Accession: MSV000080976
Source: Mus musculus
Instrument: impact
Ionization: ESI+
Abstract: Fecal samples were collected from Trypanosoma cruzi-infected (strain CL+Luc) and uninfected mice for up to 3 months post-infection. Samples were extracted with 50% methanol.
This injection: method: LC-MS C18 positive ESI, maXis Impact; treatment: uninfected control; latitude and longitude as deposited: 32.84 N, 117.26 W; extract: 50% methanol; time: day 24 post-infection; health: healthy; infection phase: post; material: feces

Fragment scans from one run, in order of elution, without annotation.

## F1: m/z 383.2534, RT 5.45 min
strong (>30%): 346.277 363.305 366.303 126.096 350.309 95.090 381.316
medium (5-30%): 109.106 121.106 72.086 145.106 364.300 318.279 133.104

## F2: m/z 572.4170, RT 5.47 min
strong (>30%): 131.074
medium (5-30%): 505.335 117.095 103.079 132.078 189.117 175.137
weak (<5%): 492.333 247.157 99.084 555.381 233.176 171.106 190.119

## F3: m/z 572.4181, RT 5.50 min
strong (>30%): 131.075
medium (5-30%): 103.080 505.335 189.115 117.096 132.078
weak (<5%): 175.136 247.157 85.070 555.376 251.189 305.197 115.079 99.084

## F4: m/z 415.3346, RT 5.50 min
strong (>30%): 397.313 85.033 159.121 145.106 213.167 398.317
medium (5-30%): 227.185 161.136 255.213 107.090 241.196 147.122 289.221 119.089

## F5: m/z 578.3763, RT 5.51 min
strong (>30%): 505.336
medium (5-30%): 506.341
weak (<5%): 507.342 576.379 447.298 131.073

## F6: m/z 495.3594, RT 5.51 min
strong (>30%): 255.173 477.334 183.190
medium (5-30%): 432.310 331.229 149.101 492.333 256.178 128.075 493.341 128.111 84.086 334.240 478.332

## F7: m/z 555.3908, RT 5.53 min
strong (>30%): 131.074
medium (5-30%): 103.080 132.077 335.224 117.095 85.033 164.042 130.054 144.106 175.135
weak (<5%): 277.093 455.320 333.206 130.090

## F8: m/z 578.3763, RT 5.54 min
strong (>30%): 505.336
medium (5-30%): 506.340 507.341
weak (<5%): 447.296 576.377

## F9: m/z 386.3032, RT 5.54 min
strong (>30%): 95.090 109.106 183.178 165.167
medium (5-30%): 123.119 144.108 229.112 110.108 166.171 83.091 161.136 109.068 183.120 85.035

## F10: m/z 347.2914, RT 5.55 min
strong (>30%): 95.090 279.235 109.105 81.074 135.121 261.223 107.090 121.104 123.121
medium (5-30%): 93.075 133.104 149.137 161.137 147.122

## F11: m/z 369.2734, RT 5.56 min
strong (>30%): 334.313 199.151 355.265 351.338 147.118 159.120 107.089 133.105 119.090 135.121 151.116 147.085
medium (5-30%): 145.105 185.138

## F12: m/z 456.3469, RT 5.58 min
strong (>30%): 277.219 85.033 135.121 121.106 144.106 379.251
medium (5-30%): 149.100 361.239 263.083 147.120 149.136 259.209 278.223 161.137

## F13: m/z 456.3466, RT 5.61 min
strong (>30%): 85.033 277.219 144.106 121.106
medium (5-30%): 135.121 149.100 379.250 361.240 149.137 278.222 147.121 161.136 259.209 109.105

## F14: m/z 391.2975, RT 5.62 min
strong (>30%): 215.182 327.271 355.266 147.121 159.121
medium (5-30%): 309.262 121.105 107.090 337.254 145.104 328.273 213.169 161.136 119.091

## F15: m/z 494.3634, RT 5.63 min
strong (>30%): 333.245 123.048 149.100 85.034 189.131
medium (5-30%): 435.277 334.248 305.251 144.106 203.147 150.104 175.115 124.051 133.106

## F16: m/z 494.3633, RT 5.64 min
strong (>30%): 333.244 123.048 149.100 85.033
medium (5-30%): 189.131 305.250 334.248 435.275 144.105 163.079 436.280 203.148 124.051 175.116

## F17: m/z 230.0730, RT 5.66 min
strong (>30%): 202.036 169.056 158.064
medium (5-30%): 174.041 130.033 203.039 197.085 202.073 215.042 170.063 147.031 156.085 140.053 115.058

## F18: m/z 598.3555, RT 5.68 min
strong (>30%): 162.059 208.064 190.054 146.064
medium (5-30%): 462.269 337.254 355.268 163.062 457.258 463.269 191.055 319.245 209.066 126.027

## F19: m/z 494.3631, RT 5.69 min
strong (>30%): 333.245 123.048 85.033
medium (5-30%): 334.249 305.250 435.277 144.106 124.052 436.279 163.079 306.254
weak (<5%): 149.063 137.064 351.257

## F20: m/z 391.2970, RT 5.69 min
strong (>30%): 355.266 327.271 147.120 309.260 161.137 215.183 337.255 133.105 159.121 199.151 213.167 201.167 145.106
medium (5-30%): 107.090

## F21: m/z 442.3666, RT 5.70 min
strong (>30%): 85.033
medium (5-30%): 144.106 263.239 95.090 109.106 121.106 86.036 97.105 133.106 83.091
weak (<5%): 365.271 147.120 149.100 245.230

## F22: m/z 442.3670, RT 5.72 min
strong (>30%): 85.033
medium (5-30%): 144.106 263.240 95.090
weak (<5%): 109.106 133.105 97.106 86.036 81.074 123.121 121.105 147.122 83.090 245.230

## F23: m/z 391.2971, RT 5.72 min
strong (>30%): 355.265 159.122 133.106
medium (5-30%): 337.256 147.121 199.150 161.137 213.167 327.271 85.034 145.105 105.075 173.136 356.269

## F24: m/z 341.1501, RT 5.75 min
strong (>30%): 165.022
medium (5-30%): 183.033 85.034 285.079 95.090 135.122
weak (<5%): 109.107 159.119 141.021 144.104 95.053 161.136 123.013 107.092

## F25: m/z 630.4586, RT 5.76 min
strong (>30%): 131.074
medium (5-30%): 117.094 175.137 103.080 563.378 189.116 162.060 132.079 293.216
weak (<5%): 224.059 536.241 247.160 279.238 291.219

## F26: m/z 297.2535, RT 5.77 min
strong (>30%): 95.090 109.106 81.075 121.106 135.121 279.237 93.074
medium (5-30%): 79.058 107.090 261.224 149.137 119.090 133.108 123.121

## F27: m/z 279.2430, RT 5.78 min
strong (>30%): 95.091 81.075 93.074 109.105 107.090 121.105 135.121 147.120
medium (5-30%): 145.104 149.136 133.106 161.137 261.225 131.091

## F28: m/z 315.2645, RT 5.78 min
strong (>30%): 95.090 109.106 81.075 135.121 121.106 107.090 93.075
medium (5-30%): 123.121 147.121 279.235 133.106 261.225 149.136 119.090

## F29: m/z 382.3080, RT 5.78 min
strong (>30%): 85.034 109.105 144.105
medium (5-30%): 123.123 121.105 165.132 203.184 95.089 145.109 107.090 147.122 255.162 83.089 69.077

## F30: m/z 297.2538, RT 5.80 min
strong (>30%): 95.090 81.075 109.105 107.090 121.106 93.075
medium (5-30%): 133.105 147.122 79.059 135.120 149.138 279.236 91.058 105.074

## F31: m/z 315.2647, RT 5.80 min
strong (>30%): 95.090 81.075 109.105 135.121 121.106 93.074 107.090
medium (5-30%): 147.121 133.105 123.121 149.137 119.090 161.137 145.105

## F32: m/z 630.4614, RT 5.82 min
strong (>30%): 131.074
medium (5-30%): 103.080 189.116 563.380 132.078 117.095 175.137 247.157
weak (<5%): 279.236 305.200 233.179 397.345 613.424 99.085

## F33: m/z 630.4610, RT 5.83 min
strong (>30%): 131.074
medium (5-30%): 103.080 563.379 189.116 117.096 132.078 175.137
weak (<5%): 247.157 305.199 397.350 104.082 233.177 171.105 398.352

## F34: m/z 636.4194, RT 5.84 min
strong (>30%): 563.377 564.382
medium (5-30%): 565.388

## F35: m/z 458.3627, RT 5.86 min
strong (>30%): 85.033 315.255 149.101 414.274 138.095
medium (5-30%): 353.268 135.121 251.181 189.131 144.104 109.106 151.079 139.115 133.105

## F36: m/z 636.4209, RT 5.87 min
strong (>30%): 563.379
medium (5-30%): 564.379 320.131 565.382
weak (<5%): 355.268 299.140 212.107

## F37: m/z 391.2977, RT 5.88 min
strong (>30%): 309.260 145.105 355.266
medium (5-30%): 149.136 337.255 199.152 310.264 215.183 201.167 147.121 213.167 159.121 161.137 356.269

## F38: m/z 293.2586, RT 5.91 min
strong (>30%): 95.090 81.075 109.105 67.060 121.106
medium (5-30%): 131.089 79.060 135.121 107.090 119.091 93.075 173.136 133.104 149.134

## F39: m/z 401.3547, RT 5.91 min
strong (>30%): 383.332 147.121 161.136 133.106 175.153 149.137 365.322 135.121 215.184 384.339 107.090 121.105 109.106
medium (5-30%): 201.168

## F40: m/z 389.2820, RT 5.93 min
strong (>30%): 325.255 147.121 145.105 309.261 199.152 213.167
medium (5-30%): 353.250 355.266 307.246 159.121 161.137 215.183 371.260 119.090

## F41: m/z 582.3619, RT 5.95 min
strong (>30%): 146.064 192.069 174.058
medium (5-30%): 147.069 355.272 175.062 579.356 481.330 151.081 337.253 240.102
weak (<5%): 580.359 135.120 155.086

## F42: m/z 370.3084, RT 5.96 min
strong (>30%): 85.033 355.266
medium (5-30%): 147.122 145.105 213.167 193.054 157.107 199.152 135.121 173.135 159.123 93.075 311.222 105.076

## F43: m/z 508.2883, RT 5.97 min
strong (>30%): 151.079 126.026
medium (5-30%): 191.111 205.127 152.082 135.121 177.132 234.082 358.202 165.094 149.136 222.082 177.094
weak (<5%): 123.085

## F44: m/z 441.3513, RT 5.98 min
strong (>30%): 85.034 149.100 287.225 191.110 151.079
medium (5-30%): 147.120 109.105 189.132 133.105 121.105 144.106 325.241 123.122 135.121

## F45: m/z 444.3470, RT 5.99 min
strong (>30%): 85.034 151.080 191.111 149.099 287.224
medium (5-30%): 144.106 205.199 325.243 149.137 121.105 223.210 353.235 133.107 123.120

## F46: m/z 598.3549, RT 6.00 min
strong (>30%): 208.064 162.059 355.265 190.053 146.064
medium (5-30%): 356.269 462.268 209.067 337.254 163.063 191.056 245.157
weak (<5%): 319.244 463.271

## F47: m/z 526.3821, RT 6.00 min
strong (>30%): 142.031 367.338
medium (5-30%): 161.137 147.121 135.122 283.247 159.121 368.342 255.214 149.135 215.182 109.106 175.151 95.090

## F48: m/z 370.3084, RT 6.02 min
strong (>30%): 85.034
medium (5-30%): 144.105 355.265 311.224 199.152 268.266 147.121 135.120 145.105 121.104 159.121 107.090 109.105 97.071

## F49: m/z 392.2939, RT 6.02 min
strong (>30%): 85.033 183.070
medium (5-30%): 333.211 105.074 133.106 355.268 144.106 119.091 203.184 147.121 95.091 135.120 107.091 309.263

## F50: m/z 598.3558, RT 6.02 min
strong (>30%): 162.059 208.064 355.266 190.053
medium (5-30%): 356.269 146.065 209.067 163.062 462.269 191.057 337.257
weak (<5%): 245.157 319.246 463.273

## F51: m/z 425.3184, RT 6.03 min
strong (>30%): 285.245
medium (5-30%): 151.081 254.250 286.248 191.111 149.099 145.106 189.132 123.049 95.090 161.137 159.121 175.116 201.167

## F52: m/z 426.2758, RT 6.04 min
strong (>30%): 285.246
medium (5-30%): 286.250 254.251 149.100 151.081 159.120 155.014 109.106 211.209 107.090 191.110 123.048
weak (<5%): 147.122 123.120

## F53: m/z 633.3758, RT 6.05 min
strong (>30%): 144.106 85.033 130.090 563.376 411.257 131.089 456.315 274.114 122.031 145.106 131.078 164.041 117.095
medium (5-30%): 121.106

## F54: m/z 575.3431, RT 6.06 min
strong (>30%): 271.183 299.178 319.187
medium (5-30%): 272.185 206.103 412.262 347.182 172.121 229.159 300.182 158.101 116.075 151.080 124.117

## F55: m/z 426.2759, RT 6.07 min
strong (>30%): 285.246 151.081
medium (5-30%): 175.116 135.084 147.120 286.247 254.252 189.131 133.106 109.104 159.119 121.106 149.100 123.048

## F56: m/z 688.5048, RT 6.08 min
strong (>30%): 131.075
medium (5-30%): 189.116 117.095 103.080 175.136 247.157 301.158 132.078 621.418
weak (<5%): 233.180 671.458 305.200 302.161 115.080

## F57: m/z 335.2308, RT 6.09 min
strong (>30%): 151.080
medium (5-30%): 191.109 152.084 109.106 123.085 177.094
weak (<5%): 177.127 135.119 133.107 124.088 151.041 192.115 205.126 107.090

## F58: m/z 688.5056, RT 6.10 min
strong (>30%): 131.074
medium (5-30%): 103.080 189.116 117.095 175.137 132.078 621.419
weak (<5%): 247.159 305.199 233.177 671.458 171.104 115.080 301.154

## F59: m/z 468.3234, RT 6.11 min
strong (>30%): 184.077
medium (5-30%): 351.253 104.113 285.248 415.324 125.005 135.121 185.080 450.304 395.299 131.079
weak (<5%): 95.091 416.324 86.101

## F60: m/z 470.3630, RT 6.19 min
strong (>30%): 85.033 277.219 121.105 135.121 144.105 379.251
medium (5-30%): 361.239 149.137 259.207 278.222 95.091 147.120 93.075 161.137
